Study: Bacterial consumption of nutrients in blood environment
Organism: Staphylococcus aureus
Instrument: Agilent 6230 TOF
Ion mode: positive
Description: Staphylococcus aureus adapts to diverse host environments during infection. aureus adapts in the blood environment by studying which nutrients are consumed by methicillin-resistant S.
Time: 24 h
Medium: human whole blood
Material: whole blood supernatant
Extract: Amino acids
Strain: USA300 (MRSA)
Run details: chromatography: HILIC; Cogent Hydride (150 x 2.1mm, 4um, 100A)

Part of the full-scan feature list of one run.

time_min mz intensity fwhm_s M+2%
8.77 185.174 2.3e4 15 -
8.77 87.062 1.5e4 15 -
8.77 233.090 1.2e4 15 -
8.77 127.023 9.5e3 15 -
8.77 189.129 9.4e3 12 -
8.77 358.990 9.1e3 12 -
8.77 120.111 9.1e3 15 -
8.77 438.389 7.1e3 12 -
8.77 158.048 6.7e3 12 -
8.77 129.109 6.4e3 15 -
8.79 391.216 2.1e4 15 -
8.79 177.143 9.7e3 14 -
8.79 83.059 8.6e3 61 -
8.80 119.109 3.8e4 54 -
8.80 475.332 2.5e4 16 -
8.80 185.170 2.4e4 21 -
8.80 88.078 1.9e4 55 -
8.80 517.317 1.6e4 15 -
8.80 150.082 8.2e3 45 -
8.80 72.083 8.2e3 116 -
8.80 769.155 8.0e3 266 -
8.80 133.090 6.5e3 57 -
8.82 927.660 2.4e4 14 21
8.84 157.052 1.6e4 50 -
8.84 562.803 9.1e3 70 -
8.84 322.193 6.7e3 19 -
8.85 484.314 3.2e4 15 -
8.85 559.295 1.2e4 13 -
8.85 192.915 8.0e3 75 -
8.87 946.636 6.6e3 14 -
8.89 342.869 1.9e4 120 -
8.89 154.103 1.6e4 42 -
8.89 567.283 1.5e4 13 -
8.89 494.818 1.2e4 84 -
8.89 116.119 9.9e3 7 -
8.89 113.002 7.8e3 73 -
8.89 601.271 6.9e3 18 -
8.90 202.189 1.7e4 17 -
8.90 160.137 1.2e4 92 -
8.90 163.956 8.2e3 18 -
8.90 526.790 7.6e3 7 -
8.90 146.984 6.8e3 88 -
8.90 646.763 6.7e3 107 -
8.92 525.302 3.4e4 18 -
8.92 945.638 1.6e4 15 -
8.92 578.778 9.2e3 67 -
8.92 472.330 8.9e3 20 -
8.92 559.797 6.6e3 14 -
8.94 192.061 1.4e4 89 -
8.94 365.173 8.9e3 159 -
8.94 568.288 6.7e3 11 -
8.94 575.271 6.5e3 13 -
8.95 181.116 9.8e3 31 -
8.97 503.342 1.5e4 241 -
8.97 635.417 7.9e3 254 -
8.97 397.234 6.6e3 11 -
9.00 591.394 1.0e4 248 -
9.00 192.919 9.7e3 55 -
9.00 489.322 8.1e3 238 -
9.02 426.831 1.6e4 66 -
9.02 679.443 7.0e3 234 -
9.04 400.124 2.9e4 18 -
9.04 229.153 2.4e4 18 -
9.04 271.179 1.9e4 18 -
9.04 405.107 1.5e4 18 -
9.04 277.105 1.3e4 18 -
9.04 594.750 9.7e3 57 -
9.04 173.072 9.3e3 18 -
9.04 662.736 7.6e3 60 -
9.07 274.883 3.8e4 63 -
9.07 459.318 2.0e4 183 -
9.07 256.178 1.3e4 93 -
9.07 636.427 6.9e3 321 -
9.09 415.042 3.1e4 18 -
9.09 471.105 3.1e4 18 -
9.09 65.015 2.1e4 18 -
9.09 575.491 2.1e4 18 -
9.09 459.308 2.0e4 18 -
9.09 401.123 1.4e4 18 -
9.09 447.140 1.3e4 18 -
9.09 152.066 1.0e4 18 -
9.09 358.979 8.7e3 18 -
9.09 292.119 8.4e3 18 -
9.09 438.379 7.5e3 18 -
9.10 321.147 8.3e3 94 -
9.10 610.727 6.6e3 49 -
9.12 400.132 2.8e4 250 -
9.12 358.845 1.9e4 57 -
9.12 510.792 1.3e4 60 -
9.12 180.975 7.1e3 62 -
9.14 516.244 1.6e4 18 -
9.14 442.796 1.4e4 18 -
9.14 163.948 1.3e4 18 -
9.14 160.130 1.2e4 18 -
9.14 445.293 8.9e3 18 -
9.14 497.257 8.8e3 18 -
9.14 278.210 8.6e3 18 -
9.14 350.326 8.3e3 18 -
9.14 443.331 8.1e3 18 -
9.14 453.211 7.8e3 12 -
